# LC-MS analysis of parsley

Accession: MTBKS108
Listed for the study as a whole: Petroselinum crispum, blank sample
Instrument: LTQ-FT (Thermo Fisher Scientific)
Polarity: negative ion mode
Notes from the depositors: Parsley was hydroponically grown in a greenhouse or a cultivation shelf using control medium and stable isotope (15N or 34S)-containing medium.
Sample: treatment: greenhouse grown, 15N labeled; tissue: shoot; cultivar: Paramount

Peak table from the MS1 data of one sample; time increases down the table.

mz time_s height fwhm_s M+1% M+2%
471.130 3186 4.7e4 17 23 -
685.380 3188 2.7e4 27 38 -
737.230 3188 2.4e4 41 35 -
575.141 3188 2.0e4 17 30 -
847.230 3191 1.0e5 19 41 6
635.162 3191 7.9e4 15 27 7
423.224 3196 3.2e4 15 17 -
381.119 3196 2.1e4 10 - -
469.229 3196 1.9e4 15 19 -
781.219 3198 4.0e4 17 41 8
653.339 3203 3.3e4 27 31 -
381.119 3203 2.6e4 12 23 -
873.339 3203 2.4e4 14 45 8
1085.314 3203 2.1e4 24 46 21
863.334 3203 1.9e4 39 55 13
635.229 3205 1.9e4 39 34 -
449.276 3208 6.0e4 17 21 -
719.219 3210 1.9e4 17 34 -
883.229 3215 8.0e4 22 38 10
1027.271 3215 4.8e4 25 52 17
775.302 3215 4.7e4 15 35 9
849.246 3215 2.5e4 22 49 15
1267.300 3225 4.3e4 12 65 25
211.052 3225 2.8e4 10 - -
316.573 3225 1.8e4 17 23 -
903.293 3225 1.7e4 22 - -
771.381 3227 3.2e4 20 36 8
1057.378 3230 1.8e4 15 60 18
969.230 3235 9.5e4 25 45 13
685.380 3237 3.8e4 17 37 8
573.256 3237 3.1e4 15 28 -
623.198 3242 8.7e4 20 27 5
631.167 3242 3.9e4 29 31 4
481.229 3242 3.0e4 15 21 -
815.276 3245 8.8e4 15 37 9
537.162 3245 6.1e4 15 20 -
471.130 3245 4.6e4 32 23 -
775.302 3245 1.9e4 17 40 -
863.334 3247 5.7e4 14 42 12
1117.543 3247 3.5e4 15 62 18
803.203 3250 4.0e4 19 39 -
921.319 3250 2.1e4 29 49 15
721.177 3252 3.0e4 26 40 10
877.277 3252 2.8e4 19 43 11
637.272 3252 2.3e4 14 33 -
795.177 3254 5.7e4 19 44 10
573.125 3254 4.0e4 24 29 -
621.250 3254 3.4e4 19 40 -
529.136 3254 2.8e4 24 31 -
217.721 3254 2.8e4 12 - -
739.339 3254 2.8e4 26 34 -
751.188 3254 2.0e4 19 48 -
829.349 3257 2.4e4 16 40 13
1307.309 3257 2.0e4 12 70 22
326.576 3257 1.7e4 16 - -
547.146 3257 1.7e4 19 21 -
268.412 3259 5.3e4 9 30 -
635.162 3259 1.9e4 51 - -
733.235 3261 2.1e4 14 40 -
402.616 3263 3.2e4 14 32 -
402.610 3263 2.9e4 19 54 -
587.141 3263 2.1e4 36 29 -
593.170 3263 2.1e4 19 61 -
919.304 3266 1.8e4 14 43 -
593.130 3268 6.6e4 14 25 -
535.240 3268 6.4e4 19 28 2
403.198 3268 3.0e4 17 23 -
761.194 3268 1.7e4 17 35 -
633.183 3271 8.0e4 15 29 5
993.361 3271 2.4e4 17 60 18
679.188 3271 1.9e4 15 29 -
951.328 3273 5.7e4 26 47 16
997.334 3273 2.0e4 67 55 20
873.245 3273 1.7e4 22 43 -
651.323 3276 5.0e4 15 33 -
771.380 3276 3.8e4 17 37 11
625.214 3276 3.3e4 17 30 -
663.156 3281 1.8e4 17 35 -
531.281 3285 5.1e4 14 27 -
957.230 3285 2.0e4 19 49 16
207.717 3288 3.8e4 9 - -
435.224 3288 1.8e4 14 29 -
949.334 3292 6.7e4 34 40 8
1131.336 3292 1.7e4 14 51 24
1247.289 3294 9.5e4 12 66 30
207.717 3294 8.1e4 12 - -
311.574 3294 4.6e4 16 22 -
311.570 3294 3.6e4 19 45 -
1095.278 3297 6.9e4 14 56 19
723.065 3297 2.4e4 10 37 -
491.286 3299 8.0e4 15 20 2
683.161 3299 7.9e4 15 33 6
535.276 3299 3.3e4 17 29 -
943.266 3304 5.7e4 20 47 15
835.230 3304 2.7e4 17 44 11
157.045 3304 2.0e4 17 - -
779.219 3309 2.8e4 27 41 11
621.250 3312 3.7e4 17 33 -
635.177 3314 5.5e4 22 34 7
623.198 3319 1.9e4 20 24 -
805.219 3327 4.8e4 17 - -
679.355 3327 2.0e4 17 30 -
721.177 3329 9.1e4 24 35 7
1003.251 3329 5.8e4 17 53 18
677.188 3329 2.4e4 24 38 9
795.178 3336 1.8e4 16 36 -
531.282 3338 5.0e4 13 22 -
745.235 3340 9.6e4 18 42 11
307.589 3340 8.5e4 11 26 -
307.586 3340 7.2e4 22 31 -
278.565 3340 4.1e4 9 - -
349.093 3340 2.9e4 9 - -
1147.463 3340 2.5e4 13 63 24
1089.421 3342 6.8e4 11 55 22
308.088 3342 3.2e4 18 - -
571.183 3345 2.4e4 24 37 -
163.040 3345 2.2e4 30 - -
526.217 3345 2.0e4 26 - -
469.151 3347 9.3e4 28 - -
615.158 3347 4.6e4 15 - -
581.610 3347 2.6e4 21 - -
526.224 3347 2.4e4 20 - -
391.116 3347 2.0e4 11 - -
1144.290 3347 2.0e4 13 110 -
951.221 3347 1.8e4 17 62 -
613.922 3347 1.7e4 9 - -
836.702 3347 1.7e4 20 - -
657.055 3349 9.9e4 11 24 4
1169.188 3349 6.2e4 13 54 28
371.768 3349 4.7e4 11 51 -
1227.229 3349 3.2e4 13 53 26
611.050 3349 2.9e4 13 26 -
1423.363 3349 2.8e4 13 107 -
1207.279 3349 2.6e4 24 62 29
715.097 3349 2.6e4 24 28 -
581.618 3349 2.4e4 21 - -
526.229 3349 2.3e4 9 - -
650.043 3349 2.2e4 15 - -
557.112 3349 1.9e4 28 - -
613.932 3349 1.9e4 22 - -
595.087 3349 1.7e4 23 - -
171.049 3351 4.9e4 8 18 -
279.067 3351 4.6e4 24 - -
557.118 3351 3.8e4 23 - -
557.143 3351 3.0e4 21 100 -
163.040 3351 2.4e4 17 12 -
1115.771 3351 2.4e4 20 44 -
139.285 3351 1.9e4 24 - -
1115.202 3351 1.8e4 15 - -
581.633 3351 1.8e4 17 - -
111.428 3351 1.8e4 21 - -
349.093 3353 6.1e4 13 16 -
256.570 3353 3.4e4 24 18 -
650.027 3353 1.8e4 9 - -
557.634 3355 4.0e4 17 - -
256.573 3355 2.9e4 24 21 -
470.155 3355 2.1e4 28 - -
1116.225 3355 2.0e4 21 - -
559.146 3358 1.0e5 21 27 8
515.157 3358 3.3e4 23 26 -
953.274 3358 2.3e4 15 46 -
679.355 3360 2.3e4 22 32 -
957.305 3364 2.9e4 13 49 -
157.045 3366 1.9e4 16 - -
943.267 3368 6.8e4 14 48 14
819.235 3368 3.1e4 18 44 11
919.304 3371 3.8e4 16 47 17
829.220 3378 3.7e4 13 37 10
205.395 3380 4.7e4 6 35 -
1103.268 3382 2.3e4 18 52 18
637.155 3384 2.5e4 17 35 -
653.128 3384 2.1e4 19 35 -
123.037 3386 5.3e4 9 - -
1253.332 3386 2.8e4 20 62 -
1265.317 3386 2.4e4 20 70 -
715.097 3386 1.8e4 20 - -
153.795 3389 5.2e4 22 - -
1285.266 3389 4.3e4 20 - -
1269.303 3389 2.6e4 15 66 33
617.163 3389 2.1e4 20 - -
1284.262 3389 2.0e4 18 - -
1015.347 3389 1.8e4 20 60 -
1231.853 3391 8.2e4 15 45 -
153.796 3391 6.5e4 11 - -
205.059 3391 5.2e4 25 - -
1231.264 3391 5.0e4 22 - -
308.590 3391 2.8e4 20 - -
612.379 3391 2.4e4 21 - -
615.123 3391 2.1e4 23 48 -
154.047 3391 1.9e4 22 - -
615.109 3391 1.9e4 21 - -
552.530 3391 1.9e4 9 - -
581.594 3391 1.8e4 30 - -
679.283 3393 8.8e4 15 34 -
581.624 3393 5.5e4 34 - -
615.198 3393 4.9e4 25 29 33
690.673 3393 3.7e4 54 - -
509.182 3393 3.6e4 23 33 -
615.203 3393 3.1e4 21 26 52
615.212 3393 2.6e4 23 35 -
615.127 3393 2.4e4 23 40 -
617.989 3393 2.4e4 21 - -
246.280 3393 2.1e4 17 - -
615.118 3393 1.9e4 23 52 -
205.057 3393 1.8e4 23 44 -
713.150 3393 1.7e4 24 - -
719.184 3395 9.4e4 17 42 9
123.037 3395 6.1e4 9 - -
675.194 3395 5.6e4 19 43 -
1263.372 3395 5.5e4 15 50 20
526.233 3395 5.5e4 21 - -
647.199 3395 4.6e4 17 26 -
552.544 3395 3.5e4 32 - -
451.125 3395 3.3e4 21 - -
307.849 3395 2.2e4 19 - -
307.845 3395 2.0e4 19 - -
502.313 3395 1.8e4 30 - -
427.140 3397 6.4e4 25 - -
153.796 3397 6.2e4 12 - -
650.035 3397 5.5e4 21 - -
469.136 3397 4.9e4 23 26 -
613.920 3397 4.8e4 34 - -
615.193 3397 4.7e4 25 - -
1467.421 3397 4.0e4 9 133 -
1286.270 3397 3.3e4 18 32 -
425.146 3397 3.0e4 17 - -
615.132 3397 2.8e4 23 - -
553.173 3397 2.7e4 21 - -
789.323 3397 2.4e4 15 - -
410.457 3397 2.3e4 17 110 -
1004.583 3397 2.2e4 13 - -
308.096 3397 2.1e4 15 - -
410.785 3397 2.0e4 13 - -
502.301 3397 1.9e4 17 - -
409.286 3397 1.8e4 15 - -
615.145 3399 7.7e4 12 - -
581.607 3399 6.1e4 11 - -
650.027 3399 5.7e4 9 - -
736.694 3399 4.3e4 13 - -
552.526 3399 3.5e4 13 - -
619.183 3399 3.0e4 21 - -
442.024 3399 2.9e4 15 - -
409.282 3399 2.8e4 30 - -
615.207 3399 2.5e4 25 33 -
381.057 3399 2.0e4 13 - -
920.870 3399 1.8e4 13 - -
571.183 3402 4.8e4 23 32 -
1438.903 3402 3.6e4 10 110 -
411.133 3402 3.4e4 6 - -
362.449 3402 2.1e4 13 - -
943.269 3404 6.2e4 19 62 19
186.047 3404 4.2e4 8 - -
171.049 3404 4.0e4 6 - -
1481.404 3404 4.0e4 8 175 -
1277.320 3404 3.7e4 12 82 -
1017.364 3404 3.0e4 12 - -
1227.226 3404 2.0e4 8 - -
1113.037 3404 1.8e4 21 - -
1409.381 3405 2.7e4 8 - -
581.631 3407 7.9e4 21 - -
526.239 3407 7.6e4 19 - -
650.056 3407 7.3e4 25 - -
1380.861 3407 7.0e4 8 - -
1452.382 3407 6.9e4 8 158 -
613.942 3407 6.1e4 21 - -
1453.886 3407 6.0e4 8 - -
480.476 3407 5.6e4 21 - -
690.683 3407 5.4e4 25 - -
1381.319 3407 5.3e4 19 - -
736.722 3407 5.0e4 25 - -
552.550 3407 4.5e4 19 - -
557.105 3407 4.0e4 10 - -
442.039 3407 3.9e4 10 - -
343.100 3407 3.0e4 12 - -
409.295 3407 2.8e4 35 - -
356.488 3407 2.8e4 19 - -
307.083 3407 2.4e4 40 - -
502.319 3407 2.3e4 17 - -
381.068 3407 2.3e4 29 - -
315.743 3407 2.0e4 23 - -
425.037 3407 1.9e4 27 - -
1035.280 3407 1.9e4 11 - -
334.879 3407 1.8e4 38 - -
581.642 3409 6.1e4 8 - -
526.251 3409 5.6e4 21 - -
613.955 3409 4.3e4 8 - -
223.061 3409 2.8e4 9 - -
1144.789 3409 2.6e4 15 - -
514.647 3409 2.1e4 15 - -
959.321 3411 9.3e4 17 53 -
513.150 3411 2.9e4 35 - -
471.123 3411 2.6e4 34 - -
613.928 3414 6.4e4 17 - -
514.136 3414 4.5e4 12 - -
736.729 3414 4.4e4 19 - -
111.428 3414 4.4e4 23 - -
1116.343 3414 2.9e4 29 41 -
1227.851 3414 2.8e4 15 - -
1004.612 3414 2.8e4 19 - -
557.154 3414 2.4e4 37 79 -
526.219 3416 6.0e4 29 - -
1351.337 3416 5.9e4 15 147 -
690.650 3416 4.8e4 27 - -
736.692 3416 4.3e4 29 - -
552.524 3416 4.2e4 11 - -
1106.120 3416 4.2e4 21 - -
139.284 3416 4.2e4 33 - -
1115.134 3416 3.8e4 27 - -
480.461 3416 3.6e4 23 - -
836.701 3416 3.5e4 25 - -
279.074 3416 3.4e4 29 - -
1116.156 3416 3.1e4 27 - -
442.025 3416 2.7e4 17 - -
557.163 3416 2.3e4 34 - -
185.711 3416 2.2e4 43 - -
557.089 3416 2.1e4 33 53 -
1114.915 3416 2.0e4 21 - -
1114.954 3416 1.7e4 19 97 -
581.615 3418 8.5e4 21 - -
650.041 3418 7.7e4 17 - -
526.225 3418 6.7e4 15 - -
223.061 3418 6.2e4 23 - -
690.663 3418 5.7e4 17 - -
736.707 3418 5.4e4 15 - -
480.469 3418 5.3e4 30 - -
139.285 3418 4.9e4 35 - -
552.534 3418 4.9e4 32 - -
279.077 3418 3.7e4 25 - -
850.041 3418 3.5e4 36 - -
442.032 3418 3.4e4 41 - -
409.290 3418 3.4e4 34 - -
223.262 3418 3.2e4 25 - -
502.308 3418 2.8e4 25 - -
557.166 3418 2.1e4 33 42 -
257.073 3418 2.1e4 33 - -
557.174 3418 2.0e4 29 - -
1113.030 3418 2.0e4 16 - -
381.060 3418 1.9e4 45 - -
356.473 3418 1.9e4 15 - -
1115.486 3418 1.8e4 25 - -
371.537 3418 1.8e4 20 - -
356.476 3418 1.8e4 18 - -
1115.319 3420 9.9e4 27 67 31
1115.172 3420 9.8e4 25 66 -
278.826 3420 6.3e4 27 - -
278.823 3420 5.7e4 25 - -
371.761 3420 5.5e4 25 59 -
480.481 3420 4.5e4 15 - -
1394.766 3420 4.1e4 23 113 -
1105.076 3420 3.8e4 19 - -
171.384 3420 3.5e4 25 - -
850.062 3420 3.4e4 25 - -
409.300 3420 3.2e4 11 - -
442.044 3420 3.1e4 17 - -
1115.088 3420 2.5e4 25 112 -
920.901 3420 2.4e4 21 - -
1115.043 3420 2.2e4 23 153 -
1125.581 3420 2.1e4 23 - -
557.093 3420 2.0e4 29 54 -
559.125 3420 1.9e4 29 - -
557.107 3422 9.2e4 25 17 -
1115.334 3422 5.4e4 27 - -
1115.151 3422 5.1e4 25 - -
516.149 3422 2.7e4 27 - -
557.159 3422 2.6e4 33 72 -
371.756 3422 2.4e4 14 64 -
1115.426 3422 2.3e4 25 51 -
1114.264 3422 1.9e4 21 - -
557.193 3422 1.8e4 31 - -
163.040 3425 7.8e4 23 - -
1120.282 3425 5.6e4 25 - -
1115.103 3425 2.6e4 27 52 -
1115.073 3425 2.1e4 27 137 -
1115.441 3425 2.0e4 27 58 -
559.440 3425 1.9e4 33 - -
1116.426 3425 1.8e4 25 - -
1116.136 3425 1.7e4 27 - -
1115.028 3425 1.7e4 27 86 -
514.133 3427 5.3e4 16 - -
526.220 3427 5.0e4 12 - -
526.231 3427 4.6e4 10 - -
613.931 3427 4.1e4 10 - -
1124.561 3427 3.5e4 23 - -
1116.379 3427 1.9e4 22 - -
650.017 3429 6.3e4 20 - -
836.200 3429 3.9e4 27 - -
409.276 3429 2.6e4 24 - -
372.771 3429 2.4e4 19 - -
471.123 3429 1.9e4 9 - -
920.856 3429 1.7e4 20 - -
736.674 3431 4.1e4 14 - -
480.445 3431 4.1e4 18 - -
111.428 3431 3.9e4 11 - -
526.184 3431 2.5e4 24 - -
278.563 3431 2.4e4 35 - -
1394.262 3431 2.4e4 25 - -
1121.281 3431 1.8e4 18 - -
655.107 3431 1.7e4 31 - -
554.838 3431 1.7e4 34 - -
163.040 3432 7.0e4 22 - -
